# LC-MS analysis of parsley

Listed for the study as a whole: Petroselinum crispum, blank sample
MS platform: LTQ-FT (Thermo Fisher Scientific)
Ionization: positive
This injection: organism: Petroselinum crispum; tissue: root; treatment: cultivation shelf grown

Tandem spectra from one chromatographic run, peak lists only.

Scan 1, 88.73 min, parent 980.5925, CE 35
Mz 963.518 Int 100.0, Mz 962.909 Int 10.1, Mz 961.770 Int 15.1
Mz 916.267 Int 9.6, Mz 875.419 Int 12.1, Mz 859.255 Int 15.9
Mz 856.189 Int 11.2, Mz 815.433 Int 9.4, Mz 807.696 Int 9.2
Mz 373.360 Int 23.7

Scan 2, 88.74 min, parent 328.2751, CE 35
Mz 310.263 Int 100.0, Mz 309.248 Int 86.7, Mz 286.286 Int 7.5
Mz 282.166 Int 6.3, Mz 268.233 Int 7.0, Mz 250.308 Int 6.1
Mz 249.245 Int 8.9, Mz 228.125 Int 7.3, Mz 227.071 Int 6.7
Mz 213.180 Int 9.4

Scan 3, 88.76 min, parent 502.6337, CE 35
Mz 485.463 Int 54.8, Mz 484.391 Int 100.0, Mz 471.421 Int 24.1
Mz 456.264 Int 20.7, Mz 420.421 Int 42.5, Mz 419.348 Int 35.4
Mz 405.329 Int 27.4, Mz 404.410 Int 32.2, Mz 403.421 Int 29.0
Mz 364.315 Int 38.0

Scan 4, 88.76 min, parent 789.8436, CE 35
Mz 772.573 Int 26.6, Mz 771.568 Int 100.0, Mz 757.464 Int 33.8
Mz 746.526 Int 38.0, Mz 745.688 Int 36.9, Mz 733.621 Int 85.5
Mz 659.327 Int 32.0, Mz 631.532 Int 45.4, Mz 617.511 Int 24.8
Mz 453.296 Int 24.5

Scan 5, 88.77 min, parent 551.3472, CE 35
Mz 533.555 Int 18.7, Mz 532.898 Int 12.8, Mz 495.242 Int 8.2
Mz 491.479 Int 8.3, Mz 463.375 Int 7.0, Mz 422.331 Int 5.9
Mz 421.360 Int 6.8, Mz 417.295 Int 100.0, Mz 404.331 Int 50.9
Mz 403.347 Int 15.1

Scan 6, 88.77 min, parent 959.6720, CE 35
Mz 942.266 Int 38.8, Mz 941.315 Int 100.0, Mz 915.944 Int 35.1
Mz 914.988 Int 24.9, Mz 914.185 Int 33.4, Mz 854.027 Int 24.5
Mz 845.955 Int 22.3, Mz 829.652 Int 31.0, Mz 643.804 Int 22.6
Mz 613.475 Int 30.5

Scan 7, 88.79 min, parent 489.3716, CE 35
Mz 471.522 Int 100.0, Mz 470.886 Int 28.6, Mz 461.444 Int 16.0
Mz 431.454 Int 29.7, Mz 391.376 Int 19.7, Mz 373.395 Int 16.4
Mz 363.416 Int 20.4, Mz 361.318 Int 16.1, Mz 345.398 Int 15.1
Mz 309.161 Int 15.1

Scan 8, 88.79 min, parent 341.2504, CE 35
Mz 323.283 Int 100.0, Mz 305.311 Int 3.9, Mz 295.302 Int 2.0
Mz 247.257 Int 4.0, Mz 187.091 Int 2.9, Mz 182.977 Int 1.9
Mz 173.001 Int 2.0, Mz 169.114 Int 2.0, Mz 157.021 Int 2.2
Mz 121.074 Int 2.3

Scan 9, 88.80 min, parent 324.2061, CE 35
Mz 306.268 Int 1.5, Mz 268.158 Int 100.0, Mz 212.122 Int 3.8

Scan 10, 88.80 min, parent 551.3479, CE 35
Mz 533.480 Int 28.8, Mz 532.711 Int 17.9, Mz 505.283 Int 8.5
Mz 495.349 Int 6.2, Mz 493.495 Int 7.4, Mz 491.448 Int 8.7
Mz 421.483 Int 7.3, Mz 417.292 Int 100.0, Mz 404.398 Int 55.2
Mz 403.336 Int 17.9

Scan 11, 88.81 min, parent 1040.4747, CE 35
Mz 1022.574 Int 100.0, Mz 1021.923 Int 17.5, Mz 1004.528 Int 9.9
Mz 911.396 Int 14.3, Mz 893.490 Int 70.7, Mz 875.551 Int 43.2
Mz 748.468 Int 22.8, Mz 601.310 Int 11.7, Mz 473.190 Int 10.7
Mz 377.360 Int 12.4

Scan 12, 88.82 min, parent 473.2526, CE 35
Mz 439.440 Int 94.0, Mz 381.319 Int 100.0, Mz 367.220 Int 61.7
Mz 363.208 Int 63.0, Mz 340.248 Int 76.4, Mz 339.352 Int 80.4
Mz 297.161 Int 59.7, Mz 273.236 Int 74.1, Mz 245.160 Int 96.1
Mz 193.081 Int 87.6

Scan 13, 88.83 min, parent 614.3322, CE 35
Mz 604.816 Int 22.4, Mz 598.279 Int 37.7, Mz 597.366 Int 41.7
Mz 596.411 Int 92.2, Mz 595.595 Int 100.0, Mz 539.118 Int 29.2
Mz 534.022 Int 23.3, Mz 529.558 Int 24.4, Mz 524.422 Int 23.1
Mz 441.010 Int 22.4

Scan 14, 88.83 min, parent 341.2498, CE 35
Mz 323.256 Int 100.0, Mz 305.300 Int 5.5, Mz 299.227 Int 2.0
Mz 247.213 Int 3.6, Mz 183.079 Int 2.2, Mz 173.052 Int 3.2
Mz 157.083 Int 2.6, Mz 143.022 Int 2.0, Mz 135.031 Int 2.4
Mz 121.098 Int 2.0

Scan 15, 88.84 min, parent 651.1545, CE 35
Mz 633.625 Int 8.4, Mz 632.579 Int 8.9, Mz 619.430 Int 15.4
Mz 519.217 Int 52.6, Mz 439.364 Int 7.2, Mz 433.222 Int 7.4
Mz 423.418 Int 5.6, Mz 409.398 Int 6.2, Mz 408.450 Int 4.6
Mz 271.148 Int 100.0

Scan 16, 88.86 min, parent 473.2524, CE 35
Mz 381.351 Int 94.9, Mz 368.284 Int 61.6, Mz 367.270 Int 75.6
Mz 340.300 Int 62.7, Mz 339.295 Int 82.6, Mz 315.254 Int 60.2
Mz 296.166 Int 59.1, Mz 273.216 Int 72.0, Mz 245.158 Int 84.6
Mz 193.077 Int 100.0

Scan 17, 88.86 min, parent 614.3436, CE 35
Mz 604.993 Int 28.1, Mz 598.456 Int 29.4, Mz 597.509 Int 76.9
Mz 596.423 Int 100.0, Mz 595.385 Int 84.6, Mz 582.461 Int 25.5
Mz 567.612 Int 29.4, Mz 555.600 Int 26.6, Mz 547.313 Int 20.6
Mz 540.521 Int 22.0

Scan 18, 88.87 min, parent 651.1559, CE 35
Mz 633.513 Int 13.8, Mz 632.458 Int 9.4, Mz 619.554 Int 30.7
Mz 519.261 Int 67.8, Mz 439.458 Int 10.5, Mz 433.144 Int 7.2
Mz 423.364 Int 6.5, Mz 409.352 Int 8.9, Mz 407.303 Int 7.4
Mz 271.075 Int 100.0

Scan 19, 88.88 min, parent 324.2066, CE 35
Mz 306.281 Int 1.4, Mz 268.178 Int 100.0, Mz 212.042 Int 3.4

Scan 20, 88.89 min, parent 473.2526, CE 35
Mz 439.391 Int 80.5, Mz 381.339 Int 86.0, Mz 367.212 Int 80.2
Mz 340.337 Int 88.3, Mz 339.215 Int 67.9, Mz 315.283 Int 84.3
Mz 311.353 Int 79.8, Mz 296.209 Int 87.1, Mz 245.208 Int 83.7
Mz 193.027 Int 100.0

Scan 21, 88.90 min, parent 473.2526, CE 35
Mz 439.349 Int 69.0, Mz 381.336 Int 71.1, Mz 340.222 Int 94.9
Mz 315.259 Int 63.6, Mz 314.256 Int 61.1, Mz 311.243 Int 65.8
Mz 273.200 Int 68.7, Mz 245.091 Int 79.3, Mz 227.095 Int 61.9
Mz 193.060 Int 100.0

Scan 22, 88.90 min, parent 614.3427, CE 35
Mz 598.538 Int 42.8, Mz 597.467 Int 46.5, Mz 596.668 Int 100.0
Mz 596.032 Int 26.7, Mz 595.296 Int 78.5, Mz 579.661 Int 27.0
Mz 565.357 Int 41.8, Mz 555.604 Int 33.4, Mz 553.533 Int 29.9
Mz 539.407 Int 35.0

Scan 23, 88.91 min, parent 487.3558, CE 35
Mz 471.322 Int 100.0, Mz 433.219 Int 19.8, Mz 431.464 Int 14.2
Mz 415.464 Int 9.8, Mz 391.428 Int 18.3, Mz 390.356 Int 11.0
Mz 363.405 Int 14.7, Mz 347.304 Int 15.3, Mz 331.335 Int 8.0
Mz 317.388 Int 8.3

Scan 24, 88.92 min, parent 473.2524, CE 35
Mz 455.374 Int 65.9, Mz 439.331 Int 66.7, Mz 381.383 Int 56.8
Mz 368.269 Int 60.3, Mz 340.275 Int 78.8, Mz 315.258 Int 61.2
Mz 296.243 Int 65.8, Mz 273.175 Int 62.6, Mz 245.132 Int 61.5
Mz 193.202 Int 100.0

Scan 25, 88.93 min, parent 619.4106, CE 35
Mz 601.431 Int 3.9, Mz 600.579 Int 2.7, Mz 587.524 Int 1.8
Mz 586.572 Int 1.0, Mz 559.506 Int 1.3, Mz 425.372 Int 100.0
Mz 411.410 Int 1.9, Mz 409.425 Int 4.3

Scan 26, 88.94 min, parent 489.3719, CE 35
Mz 471.390 Int 100.0, Mz 461.528 Int 22.5, Mz 433.421 Int 17.1
Mz 431.362 Int 14.4, Mz 415.483 Int 8.8, Mz 391.293 Int 17.7
Mz 389.298 Int 10.3, Mz 387.221 Int 8.7, Mz 363.407 Int 9.1
Mz 347.346 Int 12.9

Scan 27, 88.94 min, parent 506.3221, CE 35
Mz 496.711 Int 3.3, Mz 488.426 Int 100.0, Mz 487.517 Int 19.0
Mz 475.426 Int 3.1, Mz 447.361 Int 4.1, Mz 445.086 Int 5.5
Mz 418.778 Int 3.3, Mz 417.348 Int 3.3, Mz 329.159 Int 2.8
Mz 291.330 Int 6.2

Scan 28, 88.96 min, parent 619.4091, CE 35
Mz 601.222 Int 4.3, Mz 587.531 Int 1.5, Mz 425.296 Int 100.0
Mz 411.343 Int 1.5, Mz 409.291 Int 3.5

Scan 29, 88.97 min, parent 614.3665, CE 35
Mz 598.584 Int 63.9, Mz 597.449 Int 64.5, Mz 596.454 Int 100.0
Mz 595.496 Int 92.8, Mz 569.480 Int 29.2, Mz 567.387 Int 19.0
Mz 555.609 Int 31.1, Mz 546.894 Int 18.3, Mz 483.421 Int 22.4
Mz 413.344 Int 20.7

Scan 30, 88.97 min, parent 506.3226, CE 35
Mz 489.149 Int 1.9, Mz 488.320 Int 100.0, Mz 445.367 Int 5.6
Mz 443.293 Int 3.0, Mz 419.161 Int 2.8, Mz 417.472 Int 1.8
Mz 365.435 Int 74.0, Mz 334.381 Int 2.3, Mz 249.213 Int 1.9
Mz 218.932 Int 2.3
